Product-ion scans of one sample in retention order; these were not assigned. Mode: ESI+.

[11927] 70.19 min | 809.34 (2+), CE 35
265.10,411
287.41,232
435.32,252
482.01,725
539.37,215
579.31,239
611.62,446
676.40,559
727.97,471
751.35,281
755.60,240
773.66,282
791.21,999
1134.64,287

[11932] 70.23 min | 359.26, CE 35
121.06,46
132.67,27
224.97,27
233.13,40
251.30,56
265.26,54
271.33,57
288.88,27
298.87,27
313.19,56
323.19,80
341.18,999
342.09,28
350.35,68

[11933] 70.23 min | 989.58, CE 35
297.53,666
333.52,267
378.96,400
479.42,344
537.23,288
693.49,401
753.19,468
809.49,487
821.37,430
826.43,684
827.33,999
899.19,630
966.76,423
971.52,238

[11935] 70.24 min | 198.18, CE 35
68.90,385
80.93,382
82.96,999
92.87,369
94.95,452
96.88,743
99.85,234
106.95,564
110.97,357
113.94,313
120.94,468
124.94,209
128.07,279
180.11,263

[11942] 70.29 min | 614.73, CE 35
271.33,272
345.12,400
391.78,234
399.28,214
467.28,269
468.13,384
485.50,251
524.58,397
555.48,999
568.38,220
586.72,252
596.19,884
597.25,850
606.27,263

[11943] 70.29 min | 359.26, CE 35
177.11,28
212.12,25
247.12,24
251.24,62
265.27,44
270.96,26
273.28,24
295.70,31
296.52,30
313.21,28
323.27,134
341.18,999
341.82,25
342.46,40

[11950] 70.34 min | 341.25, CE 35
281.03,11
298.35,11
299.28,16
307.17,42
325.22,999

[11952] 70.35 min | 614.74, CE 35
306.23,209
308.22,220
324.39,267
350.95,318
467.08,229
468.14,283
547.39,340
567.76,268
569.36,225
570.09,312
578.74,328
579.38,202
596.40,999
597.65,417

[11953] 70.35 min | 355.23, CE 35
189.04,20
211.08,17
241.09,19
243.31,24
261.13,19
266.99,24
282.34,13
295.21,19
309.25,14
313.82,195
319.22,61
327.12,23
331.39,50
337.19,999

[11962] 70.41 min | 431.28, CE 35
173.07,141
257.24,302
265.24,135
267.26,144
283.05,111
285.17,268
301.13,114
327.27,152
369.26,147
377.34,154
385.25,106
395.24,713
412.68,214
413.36,999

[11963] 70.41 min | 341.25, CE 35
269.30,11
307.21,56
324.63,51
325.24,999

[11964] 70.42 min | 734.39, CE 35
316.35,275
391.33,514
453.13,293
466.97,214
470.18,436
495.49,219
536.11,215
571.52,484
581.12,671
584.34,225
604.41,449
613.37,224
615.74,288
716.17,999

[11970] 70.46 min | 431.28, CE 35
172.95,130
189.11,120
209.15,91
257.14,135
267.30,193
281.30,87
283.24,153
285.22,339
327.32,103
351.38,111
369.14,187
377.22,198
395.30,507
413.19,999

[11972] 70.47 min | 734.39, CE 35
428.60,159
440.26,291
541.94,150
544.57,150
560.32,179
586.45,256
597.28,152
609.12,147
657.47,176
669.75,252
675.95,364
702.41,195
715.92,999
717.49,201

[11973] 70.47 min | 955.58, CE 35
395.17,658
413.27,368
421.02,263
473.31,480
561.32,368
575.48,436
611.80,280
639.27,300
647.82,999
721.39,542
775.38,262
809.09,461
810.10,355
819.91,895

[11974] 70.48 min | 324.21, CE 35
212.07,31
268.11,999

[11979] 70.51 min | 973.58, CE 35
325.18,269
334.43,236
414.29,243
575.34,211
586.31,169
593.27,448
601.45,243
665.55,296
697.68,186
791.46,186
809.21,161
859.64,457
955.67,642
957.51,999

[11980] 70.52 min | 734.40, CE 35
259.01,462
453.96,252
468.45,210
518.21,295
522.13,270
554.20,278
572.45,999
657.66,379
673.44,277
674.57,551
697.56,270
698.54,373
702.30,226
716.41,598

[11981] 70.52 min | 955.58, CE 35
309.34,358
321.22,297
329.26,365
339.48,283
343.28,250
501.67,522
647.39,583
650.01,674
661.35,270
695.82,307
721.31,736
793.64,679
809.40,999
937.90,438

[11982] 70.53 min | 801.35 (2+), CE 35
385.38,114
413.21,98
431.06,178
629.12,999
675.95,114
682.46,105
684.39,120
711.30,173
738.76,97
775.29,464
782.78,554
955.41,215
1170.35,118
1384.97,185

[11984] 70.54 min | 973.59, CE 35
303.20,257
327.39,282
361.23,461
499.86,559
501.48,306
517.30,400
647.68,999
650.02,473
650.84,364
665.25,587
771.34,294
827.39,739
853.65,246
955.67,751

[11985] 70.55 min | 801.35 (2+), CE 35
323.23,110
431.20,174
543.00,121
587.53,150
629.29,999
651.45,111
702.64,90
719.99,111
750.47,105
755.39,77
775.08,169
783.18,197
1189.39,86
1385.57,92

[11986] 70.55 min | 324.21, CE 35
212.06,35
268.11,999
306.12,16

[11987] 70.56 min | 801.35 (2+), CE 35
431.17,94
482.99,50
629.14,999
630.29,59
728.19,119
757.24,35
760.67,34
775.04,278
776.29,64
783.47,78
801.56,43
1170.87,49
1385.18,63
1456.21,56

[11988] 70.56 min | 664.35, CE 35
248.95,50
327.29,46
345.37,75
363.31,62
405.15,227
431.28,243
449.10,999
467.33,581
485.41,809
489.55,53
607.32,90
608.25,59
646.36,68
647.16,140

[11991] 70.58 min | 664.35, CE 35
219.14,81
229.04,37
230.92,44
248.98,61
309.26,41
345.31,77
405.27,142
431.25,400
449.03,999
467.14,386
485.18,717
543.94,45
607.45,37
647.10,146

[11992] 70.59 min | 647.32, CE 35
253.15,22
289.11,22
305.07,26
347.09,37
431.34,37
467.05,128
485.22,999
501.59,25
565.30,34
585.38,33
601.02,25
611.26,22
628.65,27
629.45,64

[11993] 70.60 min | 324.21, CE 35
212.09,33
268.12,999
306.18,13

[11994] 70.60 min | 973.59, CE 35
441.29,193
503.24,152
567.08,320
647.62,999
650.65,144
682.48,412
693.32,576
711.73,258
793.87,245
811.64,215
813.64,142
936.90,458
937.63,610
955.61,205

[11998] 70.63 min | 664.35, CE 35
219.24,46
248.93,65
327.16,95
345.26,182
363.12,36
405.15,172
431.27,330
449.03,999
467.06,354
484.72,107
485.35,645
593.35,42
607.32,51
647.30,64

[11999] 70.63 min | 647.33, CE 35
196.87,20
199.29,22
273.20,24
345.46,23
395.10,20
423.28,43
431.32,20
449.31,48
467.16,70
485.19,999
573.22,21
611.26,39
615.49,21
629.42,44

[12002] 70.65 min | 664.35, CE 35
345.61,69
406.19,70
431.51,184
432.37,212
449.16,236
450.12,999
453.28,195
467.25,163
468.15,297
485.16,435
486.28,598
647.25,247
648.28,133
661.24,69

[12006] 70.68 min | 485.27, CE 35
201.06,75
216.92,57
229.17,52
243.12,79
295.18,78
309.25,110
317.19,62
321.22,109
327.24,149
345.33,124
411.61,56
431.11,114
449.20,541
467.21,999

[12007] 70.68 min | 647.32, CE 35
249.12,26
295.08,12
346.98,18
365.12,12
381.41,17
406.86,19
425.52,13
431.54,33
449.14,56
467.27,141
485.29,999
556.19,11
592.79,15
629.21,95

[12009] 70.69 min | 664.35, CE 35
370.44,79
405.42,92
406.33,97
432.17,279
449.18,371
450.05,999
453.23,355
467.16,122
468.23,613
485.28,361
486.26,875
607.08,101
647.39,197
648.29,190

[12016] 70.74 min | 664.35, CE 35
406.22,225
432.24,333
433.29,56
448.98,211
450.00,999
453.24,104
467.50,140
468.27,428
485.14,195
486.29,726
607.58,77
629.23,109
647.45,81
648.29,264

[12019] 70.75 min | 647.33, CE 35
232.20,42
268.11,58
310.26,48
384.36,65
411.68,107
431.92,88
450.26,46
468.03,240
485.20,425
486.22,999
548.01,77
565.96,48
630.32,170
645.14,60

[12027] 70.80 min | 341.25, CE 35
307.26,43
325.20,999

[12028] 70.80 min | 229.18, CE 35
70.81,37
84.86,25
94.88,25
95.89,25
96.94,33
108.94,19
110.01,38
147.03,19
152.17,28
176.13,658
183.06,28
194.02,999
211.06,657
212.06,723

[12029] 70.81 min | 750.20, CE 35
240.08,325
387.09,473
425.35,446
492.48,326
583.87,625
629.45,999
638.41,433
671.90,523
674.78,327
684.37,408
704.80,723
714.22,453
731.51,745
740.53,443

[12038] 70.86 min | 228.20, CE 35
70.86,50
84.97,56
94.97,49
96.85,44
109.01,52
110.96,29
115.01,20
133.03,22
147.04,30
150.96,49
175.13,628
193.02,999
210.09,384
211.04,718

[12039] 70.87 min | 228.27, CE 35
70.92,55
84.95,50
94.91,54
96.98,43
109.00,32
128.94,26
133.04,33
135.04,21
147.02,29
151.04,34
175.05,585
193.13,999
210.19,425
211.17,636

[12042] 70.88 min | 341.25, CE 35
247.14,20
307.26,43
325.24,999

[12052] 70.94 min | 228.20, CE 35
70.90,101
84.89,137
94.92,45
96.85,38
98.99,36
109.02,25
110.86,27
128.97,20
146.89,29
151.07,31
175.02,594
193.12,999
210.17,476
211.08,620

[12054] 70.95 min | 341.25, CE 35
247.30,15
307.22,50
325.20,999

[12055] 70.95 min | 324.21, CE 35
212.08,32
268.12,999

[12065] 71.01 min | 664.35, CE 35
219.11,74
228.82,56
327.25,123
392.80,53
405.27,213
431.26,368
449.04,999
453.15,89
466.57,101
467.28,548
485.19,552
607.29,81
645.79,54
647.07,162

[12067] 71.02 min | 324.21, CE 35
212.02,36
268.14,999
306.24,14

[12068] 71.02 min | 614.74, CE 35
228.42,295
307.13,258
314.41,145
355.24,185
388.24,182
393.24,193
441.41,458
525.34,157
553.24,362
568.69,389
570.18,275
596.03,999
597.24,963
606.17,178

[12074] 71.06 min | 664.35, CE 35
229.15,36
331.36,29
405.12,211
431.19,266
448.49,67
449.22,999
466.55,49
467.27,462
485.20,731
607.19,95
608.31,28
628.86,36
646.50,70
647.23,117

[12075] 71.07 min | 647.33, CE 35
265.19,28
280.75,30
388.93,25
446.28,26
466.79,60
467.44,82
485.21,999
487.42,59
549.46,31
573.51,25
601.04,30
615.21,28
615.97,43
629.25,32

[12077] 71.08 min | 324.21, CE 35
211.98,33
268.10,999
306.24,14

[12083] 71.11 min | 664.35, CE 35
230.98,92
327.30,46
345.34,48
363.21,53
404.49,57
405.37,128
411.16,51
431.27,268
449.03,999
453.15,49
467.08,440
485.36,418
607.30,59
647.22,138

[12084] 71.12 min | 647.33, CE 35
211.16,28
239.42,27
255.22,40
285.16,30
291.06,33
317.36,40
406.80,37
411.25,54
467.13,143
469.34,40
485.26,999
561.68,45
615.35,57
629.53,137

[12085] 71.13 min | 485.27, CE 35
195.09,67
203.09,63
205.07,72
243.22,113
247.13,63
309.21,66
327.40,95
344.98,66
363.19,58
425.13,56
427.09,68
431.41,114
449.24,205
467.22,999

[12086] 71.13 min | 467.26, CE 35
230.76,107
295.13,199
305.11,198
310.29,175
327.36,219
362.87,156
379.24,110
405.34,214
409.30,172
426.08,101
431.13,320
431.88,194
448.79,800
449.41,999

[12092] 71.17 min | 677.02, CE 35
247.99,556
267.17,668
269.32,436
302.42,823
357.12,368
531.28,368
542.29,470
547.46,720
556.37,599
597.30,999
614.31,423
636.11,395
640.85,608
658.15,736

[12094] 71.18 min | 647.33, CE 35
324.98,50
327.20,90
362.99,60
393.30,46
399.61,45
406.80,49
432.25,56
435.18,53
467.24,305
473.47,52
485.35,999
491.47,49
611.31,45
629.27,232

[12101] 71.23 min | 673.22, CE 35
267.11,384
343.04,344
399.17,604
409.26,266
450.97,283
481.20,371
567.86,488
583.98,249
610.21,249
613.64,430
627.05,999
641.03,407
655.39,500
656.47,310

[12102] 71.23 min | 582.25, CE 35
280.14,94
304.13,164
366.22,91
402.20,999
403.23,138
509.29,215
510.34,123
511.38,96
539.42,147
555.42,182
565.27,335
566.53,95
567.31,402
568.30,142

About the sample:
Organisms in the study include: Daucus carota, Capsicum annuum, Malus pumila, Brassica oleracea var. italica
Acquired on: LTQ-FT (Thermo Fisher Scientific)
Sample: tissue: fruit; isolate: KDRI2022_SE62_KP008; organism: Capsicum annuum
Dataset: LC-MS analysis of 15 vegetables and fruits
